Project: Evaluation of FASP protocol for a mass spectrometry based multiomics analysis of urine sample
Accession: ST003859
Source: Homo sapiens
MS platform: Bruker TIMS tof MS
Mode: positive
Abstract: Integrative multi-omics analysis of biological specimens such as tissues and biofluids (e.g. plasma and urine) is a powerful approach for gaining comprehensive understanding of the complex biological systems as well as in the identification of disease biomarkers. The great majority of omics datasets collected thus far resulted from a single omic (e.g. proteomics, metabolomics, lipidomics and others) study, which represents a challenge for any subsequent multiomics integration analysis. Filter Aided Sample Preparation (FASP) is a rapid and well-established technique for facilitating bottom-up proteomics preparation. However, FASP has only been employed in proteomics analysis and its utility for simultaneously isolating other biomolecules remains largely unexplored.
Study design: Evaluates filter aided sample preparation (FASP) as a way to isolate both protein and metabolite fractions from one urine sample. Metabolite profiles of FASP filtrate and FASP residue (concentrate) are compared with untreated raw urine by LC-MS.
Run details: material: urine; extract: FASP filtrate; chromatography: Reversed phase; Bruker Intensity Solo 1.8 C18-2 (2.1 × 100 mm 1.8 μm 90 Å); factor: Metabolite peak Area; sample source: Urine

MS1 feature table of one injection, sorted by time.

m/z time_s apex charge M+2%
253.140 581 2.2e3 - -
555.301 581 1.7e3 1 -
237.182 582 7.8e3 - -
223.166 582 4.7e3 - -
466.310 582 2.8e3 - -
413.211 582 2.3e3 1 -
478.164 582 3.1e3 1 -
490.200 583 8.8e3 1 -
340.244 583 6.4e3 1 -
297.217 583 1.8e3 - -
72.080 583 1.7e3 - -
219.171 583 3.1e3 1 -
201.161 583 2.9e3 - -
435.193 583 2.6e3 - -
395.201 583 2.4e3 1 -
544.304 583 2.2e3 - -
547.137 584 6.5e3 1 -
549.259 584 3.7e3 1 -
496.157 585 2.2e3 - -
602.291 585 6.3e3 1 -
331.222 585 5.6e3 - -
557.119 585 3.9e3 1 -
492.216 585 3.7e3 - -
306.133 585 3.6e3 1 -
180.099 585 3.3e3 1 -
378.222 585 2.1e3 - -
327.118 585 1.8e3 - -
428.310 585 1.8e3 - -
204.084 586 5.3e3 - -
288.122 586 2.8e3 - -
453.203 586 2.6e3 1 -
403.225 586 2.5e3 - -
328.115 586 2.1e3 - -
260.128 586 2.0e3 - -
439.188 587 2.6e3 - -
367.131 587 1.7e3 - -
624.329 588 6.4e3 1 9
318.169 588 4.0e3 - -
304.187 588 2.9e3 - -
529.287 588 1.9e3 1 -
302.171 589 8.3e3 1 -
466.245 589 5.9e3 - -
299.193 589 1.8e3 - -
237.145 589 6.8e3 1 -
413.174 589 4.2e3 1 -
55.054 590 2.3e3 - -
202.141 590 5.7e3 1 -
224.123 590 5.4e3 1 -
397.108 590 2.8e3 - -
221.078 590 1.9e3 - -
146.025 590 1.7e3 - -
114.126 591 5.0e3 - -
156.136 591 4.3e3 1 -
160.131 591 3.7e3 - -
534.320 591 2.8e3 1 -
272.088 591 2.3e3 - -
480.214 592 7.0e3 1 -
115.052 592 2.7e3 - -
448.300 593 2.1e3 - -
500.182 593 2.0e3 - -
384.269 595 2.6e3 1 -
239.161 595 2.7e3 - -
173.057 596 3.4e3 - -
303.191 596 3.2e3 - -
334.161 596 2.0e3 - -
310.161 596 1.9e3 - -
569.119 596 5.4e3 - -
547.137 596 2.5e3 - -
217.156 596 2.2e3 - -
285.181 596 2.0e3 - -
203.067 596 1.8e3 - -
219.171 596 1.8e3 - -
342.259 597 4.4e3 - -
185.057 597 4.4e3 - -
371.107 597 3.9e3 - -
255.207 597 3.5e3 1 -
335.087 597 3.0e3 1 -
355.112 597 2.5e3 - -
287.196 598 1.8e3 - -
251.124 598 2.7e3 - -
233.114 598 1.9e3 - -
529.255 599 2.1e3 1 -
566.179 599 3.4e3 - -
263.160 599 2.0e3 - -
330.182 600 6.8e3 - -
247.177 600 4.7e3 1 -
613.387 600 3.7e3 1 11
309.203 600 2.3e3 - -
292.119 600 1.8e3 - -
233.078 600 8.3e3 1 -
289.186 600 2.8e3 1 -
180.100 600 2.7e3 - -
463.226 600 1.8e3 - -
235.166 601 8.5e3 1 -
225.182 601 4.8e3 1 -
261.203 601 2.7e3 1 -
393.185 601 2.6e3 - -
305.182 601 2.4e3 - -
323.087 601 2.3e3 - -
215.067 601 1.9e3 - -
